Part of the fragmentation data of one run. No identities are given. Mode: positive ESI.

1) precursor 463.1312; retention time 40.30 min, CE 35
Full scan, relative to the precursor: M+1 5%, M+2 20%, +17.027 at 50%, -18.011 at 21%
> 445.063 | 100
> 444.445 | 24
> 422.357 | 19
> 371.126 | 13
> 223.191 | 13
> 297.283 | 12
> 429.145 | 10
> 421.718 | 10
> 399.352 | 10
> 195.059 | 9

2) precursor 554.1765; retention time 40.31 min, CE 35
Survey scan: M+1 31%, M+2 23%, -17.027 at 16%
> 371.001 | 100
> 535.567 | 62
> 536.346 | 58
> 518.089 | 30
> 275.273 | 27
> 518.947 | 18
> 512.685 | 13
> 424.307 | 10
> 510.339 | 9
> 412.294 | 7

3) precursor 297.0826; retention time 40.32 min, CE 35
> 281.120 | 100

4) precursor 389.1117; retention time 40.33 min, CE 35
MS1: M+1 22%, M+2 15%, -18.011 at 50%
> 296.952 | 100
> 371.022 | 13
> 149.136 | 10
> 166.850 | 8
> 223.024 | 5

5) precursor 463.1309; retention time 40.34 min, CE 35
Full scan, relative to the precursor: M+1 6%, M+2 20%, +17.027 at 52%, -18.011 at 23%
> 445.134 | 100
> 422.091 | 59
> 371.037 | 34
> 444.435 | 28
> 426.986 | 16
> 209.006 | 10
> 194.128 | 9
> 398.734 | 7
> 207.113 | 6
> 276.824 | 5

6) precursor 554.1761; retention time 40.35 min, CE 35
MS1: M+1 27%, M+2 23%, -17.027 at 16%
> 371.078 | 100
> 536.261 | 57
> 518.807 | 35
> 535.350 | 31
> 354.997 | 7
> 222.959 | 6
> 341.321 | 5
> 300.983 | 5
> 517.721 | 5
> 508.802 | 5

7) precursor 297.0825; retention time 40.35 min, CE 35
> 281.113 | 100

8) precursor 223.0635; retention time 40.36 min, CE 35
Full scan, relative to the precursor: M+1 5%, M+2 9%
> 207.055 | 100
> 209.140 | 8

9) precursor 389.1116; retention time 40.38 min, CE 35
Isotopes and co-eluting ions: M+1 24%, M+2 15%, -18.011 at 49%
> 296.960 | 100
> 371.072 | 14
> 149.028 | 10
> 166.870 | 7
> 223.108 | 5

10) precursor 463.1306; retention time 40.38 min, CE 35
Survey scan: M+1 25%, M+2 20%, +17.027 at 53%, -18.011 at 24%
> 445.224 | 100
> 421.987 | 34
> 444.298 | 20
> 399.249 | 12
> 370.874 | 9
> 417.503 | 9
> 207.060 | 8
> 193.114 | 7
> 149.056 | 6
> 296.945 | 5

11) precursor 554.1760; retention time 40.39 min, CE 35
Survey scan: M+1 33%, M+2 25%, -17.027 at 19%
> 370.987 | 100
> 536.390 | 55
> 518.580 | 34
> 535.442 | 28
> 355.248 | 7
> 516.180 | 6
> 517.299 | 6
> 500.589 | 4

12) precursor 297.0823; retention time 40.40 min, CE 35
> 281.090 | 100

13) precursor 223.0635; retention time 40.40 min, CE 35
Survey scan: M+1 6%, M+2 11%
> 207.087 | 100
> 209.027 | 9

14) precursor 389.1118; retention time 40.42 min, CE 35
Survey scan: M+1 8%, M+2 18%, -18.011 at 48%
> 296.967 | 100
> 370.894 | 15
> 149.119 | 10
> 166.831 | 8
> 223.144 | 5

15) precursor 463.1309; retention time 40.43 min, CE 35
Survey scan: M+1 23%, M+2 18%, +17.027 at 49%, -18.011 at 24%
> 444.976 | 100
> 422.151 | 42
> 370.846 | 20
> 398.969 | 19
> 208.225 | 12
> 390.090 | 12
> 195.139 | 11
> 400.168 | 11
> 193.056 | 10
> 223.055 | 10

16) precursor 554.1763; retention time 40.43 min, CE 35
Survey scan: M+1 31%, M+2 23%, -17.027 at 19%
> 371.013 | 100
> 535.745 | 32
> 536.475 | 27
> 518.914 | 15
> 534.508 | 12
> 518.191 | 8
> 355.153 | 7
> 412.240 | 7
> 512.603 | 6
> 508.104 | 5

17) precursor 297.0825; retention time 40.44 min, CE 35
> 281.091 | 100

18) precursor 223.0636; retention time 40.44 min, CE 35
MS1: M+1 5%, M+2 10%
> 207.100 | 100
> 209.045 | 9

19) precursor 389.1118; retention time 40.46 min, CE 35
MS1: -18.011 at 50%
> 296.949 | 100
> 371.034 | 15
> 149.042 | 10
> 166.973 | 7

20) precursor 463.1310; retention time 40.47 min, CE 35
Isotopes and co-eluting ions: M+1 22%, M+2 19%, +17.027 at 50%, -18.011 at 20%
> 445.059 | 100
> 422.239 | 43
> 444.420 | 29
> 296.880 | 17
> 149.090 | 11
> 209.247 | 10
> 399.203 | 10
> 381.259 | 10
> 223.157 | 9
> 207.055 | 9

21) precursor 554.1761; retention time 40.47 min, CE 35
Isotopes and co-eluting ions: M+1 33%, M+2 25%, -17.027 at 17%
> 371.023 | 100
> 535.854 | 66
> 429.424 | 23
> 518.760 | 22
> 536.599 | 21
> 411.889 | 13
> 544.773 | 10
> 518.122 | 10
> 534.737 | 9
> 521.691 | 6

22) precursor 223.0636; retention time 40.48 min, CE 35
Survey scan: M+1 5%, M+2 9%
> 207.038 | 100
> 209.126 | 7

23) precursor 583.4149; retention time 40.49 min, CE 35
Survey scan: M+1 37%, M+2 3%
> 491.361 | 100
> 565.514 | 25
> 372.036 | 18
> 221.170 | 14
> 425.458 | 9
> 370.926 | 9
> 477.441 | 6
> 209.215 | 6
> 385.392 | 5

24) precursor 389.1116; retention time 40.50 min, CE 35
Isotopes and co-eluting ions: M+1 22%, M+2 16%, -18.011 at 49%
> 296.963 | 100
> 371.096 | 11
> 149.093 | 11
> 166.957 | 7
> 223.089 | 4

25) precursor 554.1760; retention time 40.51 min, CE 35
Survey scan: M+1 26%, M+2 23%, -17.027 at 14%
> 371.049 | 100
> 536.466 | 58
> 518.662 | 34
> 535.561 | 22
> 429.377 | 13
> 537.325 | 11
> 412.350 | 9
> 512.873 | 7
> 473.086 | 6
> 507.732 | 6

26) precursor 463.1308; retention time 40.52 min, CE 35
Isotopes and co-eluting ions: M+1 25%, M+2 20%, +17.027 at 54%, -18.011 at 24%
> 444.886 | 100
> 422.103 | 50
> 390.276 | 10
> 442.766 | 8
> 438.894 | 7
> 371.013 | 7
> 194.050 | 5
> 398.841 | 5
> 192.027 | 5
> 418.383 | 4

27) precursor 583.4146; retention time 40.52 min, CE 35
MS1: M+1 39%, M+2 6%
> 491.455 | 100
> 565.375 | 24
> 371.899 | 14
> 221.209 | 14
> 425.306 | 10
> 370.972 | 9
> 477.411 | 6
> 490.823 | 5

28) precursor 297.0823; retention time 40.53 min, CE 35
> 281.066 | 100

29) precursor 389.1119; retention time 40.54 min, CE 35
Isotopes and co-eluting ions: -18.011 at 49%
> 296.935 | 100
> 370.943 | 14
> 149.052 | 10
> 166.958 | 7
> 223.133 | 4

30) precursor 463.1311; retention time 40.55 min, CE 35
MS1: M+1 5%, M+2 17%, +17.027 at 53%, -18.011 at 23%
> 444.990 | 100
> 422.115 | 36
> 444.382 | 16
> 390.220 | 16
> 371.193 | 12
> 223.141 | 11
> 427.154 | 9
> 416.986 | 9
> 194.091 | 8
> 429.103 | 8

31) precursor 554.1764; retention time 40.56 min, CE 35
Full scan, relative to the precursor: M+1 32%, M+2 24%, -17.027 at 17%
> 371.066 | 100
> 535.823 | 51
> 535.086 | 27
> 536.548 | 27
> 519.072 | 15
> 518.030 | 14
> 355.139 | 11
> 532.695 | 7
> 412.382 | 6
> 491.233 | 5

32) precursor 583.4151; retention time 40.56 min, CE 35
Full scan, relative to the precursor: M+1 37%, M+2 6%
> 491.401 | 100
> 565.339 | 20
> 371.968 | 13
> 221.197 | 12
> 371.109 | 10
> 425.316 | 9
> 477.427 | 5

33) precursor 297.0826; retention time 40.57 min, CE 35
> 281.079 | 100

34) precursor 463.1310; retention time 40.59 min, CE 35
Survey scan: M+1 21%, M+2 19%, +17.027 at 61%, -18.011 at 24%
> 445.002 | 100
> 422.214 | 41
> 371.064 | 20
> 207.199 | 9
> 208.119 | 8
> 194.019 | 7
> 446.015 | 5
> 381.376 | 5
> 193.127 | 5
> 195.042 | 5

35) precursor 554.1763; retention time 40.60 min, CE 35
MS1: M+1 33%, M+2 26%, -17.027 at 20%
> 370.982 | 100
> 536.422 | 73
> 518.807 | 18
> 535.310 | 13
> 429.142 | 10
> 512.838 | 9
> 509.202 | 9
> 517.950 | 9
> 507.912 | 7
> 493.396 | 6

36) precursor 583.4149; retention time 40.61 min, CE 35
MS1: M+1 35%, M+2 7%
> 491.462 | 100
> 565.421 | 25
> 371.894 | 16
> 425.369 | 12
> 221.163 | 9
> 370.895 | 8
> 375.400 | 7
> 477.220 | 5
> 364.316 | 5
> 377.335 | 5

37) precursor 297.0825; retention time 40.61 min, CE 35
> 281.087 | 100

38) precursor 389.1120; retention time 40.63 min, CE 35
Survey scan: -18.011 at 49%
> 296.950 | 100
> 370.959 | 13
> 149.025 | 9
> 166.873 | 6

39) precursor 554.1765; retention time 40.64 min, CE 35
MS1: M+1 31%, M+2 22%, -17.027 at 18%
> 371.137 | 100
> 536.416 | 58
> 518.682 | 48
> 535.631 | 47
> 534.756 | 16
> 429.525 | 9
> 509.268 | 9
> 413.469 | 9
> 410.234 | 7
> 507.950 | 7

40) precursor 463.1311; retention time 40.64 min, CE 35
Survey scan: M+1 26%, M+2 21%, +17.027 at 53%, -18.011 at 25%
> 445.034 | 100
> 422.218 | 30
> 371.062 | 9
> 427.483 | 8
> 417.783 | 6
> 207.180 | 6
> 308.117 | 5
> 223.203 | 5
> 194.216 | 4

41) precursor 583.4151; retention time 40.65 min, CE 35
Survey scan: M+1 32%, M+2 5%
> 491.387 | 100
> 565.341 | 20
> 372.085 | 20
> 425.373 | 11
> 221.167 | 10
> 370.893 | 7
> 377.356 | 5
> 399.438 | 5
> 477.380 | 5
> 359.179 | 4

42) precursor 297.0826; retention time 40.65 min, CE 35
> 281.117 | 100

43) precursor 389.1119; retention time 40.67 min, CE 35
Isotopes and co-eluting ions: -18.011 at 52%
> 296.973 | 100
> 370.922 | 14
> 149.055 | 9
> 166.962 | 7

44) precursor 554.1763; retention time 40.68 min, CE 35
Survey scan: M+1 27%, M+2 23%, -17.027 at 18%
> 371.019 | 100
> 535.655 | 30
> 518.784 | 22
> 536.432 | 19
> 517.851 | 12
> 429.353 | 9
> 534.760 | 6
> 474.094 | 4
> 413.361 | 4
> 510.000 | 4

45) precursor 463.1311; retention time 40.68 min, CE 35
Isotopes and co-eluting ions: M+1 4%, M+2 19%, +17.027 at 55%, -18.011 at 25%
> 445.128 | 100
> 422.167 | 54
> 296.983 | 18
> 207.201 | 18
> 444.494 | 14
> 371.043 | 14
> 192.958 | 13
> 209.185 | 10
> 194.155 | 10
> 208.025 | 10

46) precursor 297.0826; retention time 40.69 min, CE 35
> 281.103 | 100

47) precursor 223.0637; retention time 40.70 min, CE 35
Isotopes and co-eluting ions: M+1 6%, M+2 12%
> 207.091 | 100
> 209.111 | 8

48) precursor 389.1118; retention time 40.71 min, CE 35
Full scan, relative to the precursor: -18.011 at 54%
> 296.950 | 100
> 370.922 | 15
> 149.068 | 10
> 166.989 | 5
> 223.127 | 4

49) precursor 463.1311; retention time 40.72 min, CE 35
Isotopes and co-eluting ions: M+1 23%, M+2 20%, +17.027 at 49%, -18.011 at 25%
> 445.010 | 100
> 370.876 | 27
> 422.066 | 26
> 399.116 | 15
> 296.788 | 11
> 223.075 | 9
> 207.087 | 8
> 193.130 | 8
> 427.330 | 6
> 417.094 | 6

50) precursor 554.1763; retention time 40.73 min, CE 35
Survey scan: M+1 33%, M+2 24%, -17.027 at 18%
> 370.919 | 100
> 536.203 | 60
> 518.299 | 31
> 535.449 | 29
> 518.957 | 26
> 536.907 | 18
> 509.173 | 8
> 522.161 | 8
> 336.218 | 7
> 429.269 | 5

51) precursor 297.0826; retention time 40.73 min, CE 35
> 281.073 | 100

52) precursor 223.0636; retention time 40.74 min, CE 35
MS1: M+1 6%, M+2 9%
> 207.084 | 100
> 209.125 | 7

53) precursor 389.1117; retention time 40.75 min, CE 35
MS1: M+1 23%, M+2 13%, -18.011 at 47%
> 296.938 | 100
> 371.065 | 15
> 149.044 | 11
> 166.920 | 7
> 223.032 | 4

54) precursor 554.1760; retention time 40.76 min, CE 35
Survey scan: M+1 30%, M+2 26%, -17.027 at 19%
> 371.035 | 100
> 518.865 | 43
> 535.680 | 33
> 536.580 | 32
> 491.300 | 10
> 509.407 | 7
> 517.996 | 6
> 429.445 | 6
> 428.255 | 5
> 473.211 | 5

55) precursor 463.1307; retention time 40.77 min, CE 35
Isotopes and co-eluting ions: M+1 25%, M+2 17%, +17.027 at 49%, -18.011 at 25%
> 445.066 | 100
> 422.235 | 20
> 444.435 | 16
> 297.105 | 15
> 194.157 | 11
> 448.189 | 11
> 371.351 | 10
> 370.650 | 7
> 207.131 | 6
> 427.220 | 6

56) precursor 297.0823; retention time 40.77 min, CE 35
> 281.050 | 100

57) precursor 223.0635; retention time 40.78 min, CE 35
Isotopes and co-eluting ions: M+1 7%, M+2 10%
> 207.075 | 100
> 209.117 | 9

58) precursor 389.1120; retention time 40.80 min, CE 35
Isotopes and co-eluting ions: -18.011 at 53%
> 296.954 | 100
> 371.002 | 15
> 149.022 | 10
> 223.167 | 5

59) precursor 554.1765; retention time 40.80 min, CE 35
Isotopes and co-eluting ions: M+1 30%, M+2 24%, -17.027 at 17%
> 370.933 | 100
> 536.341 | 36
> 535.437 | 20
> 518.791 | 12
> 429.481 | 9
> 355.187 | 6
> 508.753 | 6
> 518.119 | 5

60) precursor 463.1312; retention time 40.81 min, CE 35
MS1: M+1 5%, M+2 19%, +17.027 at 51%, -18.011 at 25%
> 445.077 | 100
> 422.090 | 25
> 444.242 | 15
> 223.205 | 12
> 194.085 | 11
> 371.090 | 9
> 297.105 | 9
> 209.162 | 9
> 448.241 | 8
> 381.099 | 6

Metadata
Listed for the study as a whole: Physcomitrium patens, blank sample
Instrument: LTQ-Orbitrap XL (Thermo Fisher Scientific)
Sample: treatment: 18O treatment; organism: Physcomitrium patens; tissue: gametophore
Title: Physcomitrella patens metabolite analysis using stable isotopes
